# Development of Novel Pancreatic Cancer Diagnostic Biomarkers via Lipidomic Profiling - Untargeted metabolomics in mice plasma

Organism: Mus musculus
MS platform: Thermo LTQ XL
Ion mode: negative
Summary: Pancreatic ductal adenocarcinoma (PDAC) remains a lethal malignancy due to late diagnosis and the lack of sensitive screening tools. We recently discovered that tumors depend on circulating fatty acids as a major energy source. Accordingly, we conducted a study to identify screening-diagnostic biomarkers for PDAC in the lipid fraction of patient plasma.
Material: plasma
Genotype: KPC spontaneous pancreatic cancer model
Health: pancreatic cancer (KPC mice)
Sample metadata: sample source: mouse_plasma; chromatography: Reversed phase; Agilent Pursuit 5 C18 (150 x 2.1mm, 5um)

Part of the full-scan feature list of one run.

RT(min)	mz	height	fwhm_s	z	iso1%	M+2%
3.76	279.2	2.2e5	5	-	-	-
3.76	249.1	1.7e5	4	-	-	-
3.79	612.3	4.3e5	4	1	32	-
3.82	588.3	1.2e6	5	1	28	-
3.83	524.3	6.6e5	4	1	27	-
3.83	250.1	9.1e4	14	-	-	-
3.85	500.3	9.3e5	4	1	25	-
3.85	295.2	1.5e5	4	-	-	-
3.86	564.3	3.1e6	5	1	29	5
3.87	504.3	2.4e5	5	-	-	-
3.87	279.2	2.1e5	5	-	-	-
3.87	284.2	2.9e5	4	-	-	-
3.87	419.2	2.8e5	4	-	-	-
3.87	240.2	1.7e5	3	-	-	-
3.87	215.0	8.4e4	11	-	-	-
3.88	476.3	7.6e5	4	1	24	-
3.88	615.3	1.7e5	4	-	-	-
3.89	554.3	1.3e5	5	-	-	-
3.91	415.2	8.8e4	6	-	-	-
3.95	540.3	1.5e6	4	-	-	-
3.95	480.3	1.3e5	4	-	-	-
3.95	255.2	1.2e5	4	-	-	-
3.95	542.3	7.5e4	3	-	-	-
3.95	608.3	6.9e4	4	-	-	-
3.96	333.2	1.7e5	4	-	-	-
3.96	257.2	6.5e4	5	-	-	-
3.98	113.0	1.8e5	8	-	-	-
3.99	363.2	7.4e4	3	-	-	-
4.01	590.3	1.6e5	4	-	-	-
4.02	566.3	3.6e5	4	1	29	-
4.05	250.1	8.2e4	5	-	-	-
4.06	335.2	4.6e5	4	-	-	-
4.07	480.3	4.8e5	5	1	23	-
4.07	530.3	1.6e5	7	-	-	-
4.07	478.3	1.1e5	3	-	-	-
4.08	540.3	5.0e6	6	1	27	5
4.08	377.3	5.5e5	4	1	24	-
4.08	376.3	1.3e5	4	-	-	-
4.09	452.3	1.7e6	4	1	23	-
4.09	255.2	3.0e5	5	-	-	-
4.09	511.3	1.2e5	4	-	-	-
4.09	254.2	9.7e4	2	-	-	-
4.10	417.2	1.5e5	4	-	-	-
4.11	285.2	1.9e5	5	-	-	-
4.11	433.3	1.1e5	3	-	-	-
4.13	297.2	1.5e5	5	-	-	-
4.15	506.3	1.2e5	3	-	-	-
4.16	566.3	1.8e6	5	1	28	-
4.16	173.0	1.7e5	13	-	-	-
4.16	556.3	9.8e4	2	-	-	-
4.18	478.3	6.2e5	4	1	24	-
4.18	281.2	1.2e5	3	-	-	-
4.19	604.5	2.9e5	4	-	-	-
4.19	602.4	1.6e5	3	-	-	-
4.19	560.4	1.4e5	3	-	-	-
4.19	465.3	5.6e6	8	1	31	4
4.21	271.2	7.1e5	4	1	17	-
4.22	377.3	2.4e5	4	-	-	-
4.23	433.3	5.8e5	4	-	-	-
4.23	298.2	5.2e5	4	-	-	-
4.23	533.3	1.1e5	4	-	-	-
4.25	574.4	3.0e5	5	1	33	-
4.25	493.4	1.9e5	5	-	-	-
4.27	479.3	3.2e5	6	-	-	-
4.28	349.2	1.5e5	2	-	-	-
4.29	173.0	1.0e5	6	-	-	-
4.31	554.3	1.9e5	5	-	-	-
4.32	312.3	1.6e6	4	1	18	-
4.32	447.3	1.5e6	5	1	28	-
4.32	268.2	8.2e5	5	1	18	-
4.32	297.2	1.4e5	4	-	-	-
4.36	249.0	9.6e4	2	-	-	-
4.38	588.5	2.4e5	4	-	-	-
4.40	327.2	1.8e6	4	1	22	-
4.40	283.2	1.5e5	3	-	-	-
4.40	395.2	1.3e5	3	-	-	-
4.40	735.6	9.7e4	4	-	-	-
4.41	745.6	2.2e5	7	1	53	-
4.42	191.0	4.9e5	4	-	-	-
4.42	669.6	3.5e5	9	1	41	-
4.45	659.5	1.9e5	6	-	-	-
4.47	303.2	8.9e5	3	1	20	-
4.47	113.0	3.4e5	11	-	-	-
4.47	363.2	1.0e6	2	-	-	-
4.47	349.3	8.6e5	3	-	-	-
4.47	351.3	2.7e5	3	-	-	-
4.47	359.3	1.4e5	3	-	-	-
4.50	347.3	7.8e5	3	-	-	-
4.50	327.3	3.4e5	12	-	-	-
4.50	313.3	3.4e5	14	-	-	-
4.50	341.3	3.3e5	12	-	-	-
4.51	363.2	4.6e6	4	1	23	4
4.51	299.3	5.7e5	4	-	-	-
4.52	279.2	6.8e5	4	-	-	-
4.52	389.2	2.4e5	7	-	-	-
4.54	461.3	4.3e5	4	-	-	-
4.54	326.3	3.3e5	4	-	-	-
4.54	405.3	2.7e5	3	-	-	-
4.54	282.2	1.8e5	3	-	-	-
4.55	568.4	1.6e6	8	1	30	-
